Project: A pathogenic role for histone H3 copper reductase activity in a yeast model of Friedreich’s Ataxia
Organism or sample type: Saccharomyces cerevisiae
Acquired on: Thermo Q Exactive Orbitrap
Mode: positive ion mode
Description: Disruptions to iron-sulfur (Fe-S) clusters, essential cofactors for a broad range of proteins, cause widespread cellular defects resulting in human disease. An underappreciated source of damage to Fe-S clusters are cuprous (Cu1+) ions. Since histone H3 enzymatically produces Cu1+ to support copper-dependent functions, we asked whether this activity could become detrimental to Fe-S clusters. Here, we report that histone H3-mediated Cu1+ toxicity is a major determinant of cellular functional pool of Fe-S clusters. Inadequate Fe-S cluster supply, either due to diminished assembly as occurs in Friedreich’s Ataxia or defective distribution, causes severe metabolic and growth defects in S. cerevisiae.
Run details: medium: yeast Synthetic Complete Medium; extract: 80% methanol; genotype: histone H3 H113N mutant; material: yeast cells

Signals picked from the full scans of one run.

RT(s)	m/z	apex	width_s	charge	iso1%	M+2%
853	144.0479	4.4e5	381	-	-	-
853	315.1584	1.1e5	145	-	-	-
853	175.1821	3.3e4	30	-	-	-
853	243.1375	2.2e4	154	-	-	-
853	277.1992	2.2e4	186	-	-	-
853	329.0050	1.8e4	83	-	-	-
853	175.1529	1.8e4	24	-	-	-
853	327.0081	1.7e4	131	-	-	-
853	237.1345	1.4e4	131	-	-	-
853	197.0087	1.3e4	60	-	-	-
853	227.2120	1.1e4	30	-	-	-
857	104.0711	5.8e5	167	-	-	-
857	257.9329	4.5e5	17	-	-	-
857	164.0670	2.6e5	195	1	12	-
857	400.2442	1.5e5	231	1	25	-
857	274.9592	1.4e5	17	-	-	-
857	212.0107	7.8e4	40	-	-	-
857	262.8882	7.3e4	13	-	-	-
857	212.0528	7.2e4	37	-	-	-
857	134.0813	6.5e4	204	-	-	-
857	212.1396	4.8e4	50	-	-	-
857	279.9148	4.6e4	13	-	-	-
857	125.0381	2.7e4	179	-	-	-
857	201.1130	1.5e4	16	-	-	-
857	150.0763	1.3e4	94	-	-	-
857	297.0838	1.2e4	121	-	-	-
857	242.1578	1.1e4	63	-	-	-
857	163.0867	1.1e4	50	-	-	-
857	151.0966	1.1e4	30	-	-	-
860	130.0977	3.8e5	37	-	-	-
860	212.1311	1.4e5	50	-	-	-
860	175.1460	5.1e4	23	-	-	-
860	120.0560	1.4e4	161	-	-	-
860	156.1385	1.3e4	50	-	-	-
864	123.0556	7.6e5	20	-	-	-
864	70.0660	2.3e4	154	-	-	-
864	141.1023	2.1e4	189	-	-	-
864	150.0856	1.3e4	117	-	-	-
867	172.0970	3.4e4	192	-	-	-
867	152.0820	1.1e4	36	-	-	-
870	112.0873	4.3e5	454	-	-	-
870	256.1655	6.0e4	198	-	-	-
870	147.0663	3.7e4	30	-	-	-
870	343.1533	2.4e4	119	-	-	-
870	217.9501	1.4e4	101	-	-	-
870	136.0871	1.2e4	97	-	-	-
873	171.1381	1.4e4	50	-	-	-
873	321.9129	1.1e4	60	-	-	-
873	223.0963	9.6e3	26	-	-	-
876	330.0730	1.7e5	173	-	-	-
876	291.0686	1.7e4	83	-	-	-
876	165.0772	1.3e4	80	-	-	-
876	148.0870	1.3e4	81	-	-	-
876	146.1177	1.3e4	30	-	-	-
876	178.0357	1.2e4	114	-	-	-
876	213.0646	1.2e4	63	-	-	-
876	215.0163	1.1e4	23	-	-	-
876	158.9862	1.0e4	77	-	-	-
876	120.0514	1.0e4	64	-	-	-
880	139.0180	1.3e5	198	-	-	-
880	156.1021	2.7e4	77	-	-	-
880	218.9844	1.9e4	123	-	-	-
880	346.0468	1.7e4	126	-	-	-
880	143.0487	1.5e4	137	-	-	-
880	170.1290	1.4e4	74	-	-	-
880	226.1076	1.1e4	71	-	-	-
880	166.0977	1.1e4	37	-	-	-
880	134.0271	1.1e4	84	-	-	-
883	116.0822	2.2e5	30	-	-	-
883	274.0570	2.5e4	114	-	-	-
883	145.0513	2.2e4	46	-	-	-
883	156.1292	1.9e4	104	-	-	-
883	285.1478	1.6e4	124	-	-	-
883	88.0399	1.1e4	81	-	-	-
883	82.0658	1.1e4	54	-	-	-
886	141.0510	8.2e4	201	-	-	-
886	212.1365	6.0e4	23	-	-	-
886	273.0516	2.8e4	173	-	-	-
886	197.0170	2.3e4	134	-	-	-
886	203.1839	1.6e4	150	-	-	-
886	198.0012	1.4e4	111	-	-	-
886	76.0764	1.2e4	144	-	-	-
886	290.0345	1.0e4	34	-	-	-
890	89.1080	4.9e5	154	-	-	-
890	142.0977	2.5e5	84	-	-	-
890	156.9907	2.5e4	144	-	-	-
890	204.0879	1.5e4	77	-	-	-
890	301.1985	1.5e4	127	-	-	-
890	165.0706	1.3e4	84	-	-	-
890	158.9221	1.1e4	44	-	-	-
890	245.1499	1.0e4	24	-	-	-
893	123.0556	7.5e5	109	-	-	-
893	72.0815	1.3e5	180	-	-	-
893	147.0667	4.2e4	74	-	-	-
893	201.9730	2.0e4	128	-	-	-
893	193.0949	2.0e4	127	-	-	-
893	229.1183	1.2e4	74	-	-	-
893	145.0608	9.3e3	27	-	-	-
896	212.0509	5.1e4	30	-	-	-
896	180.0445	5.0e4	186	-	-	-
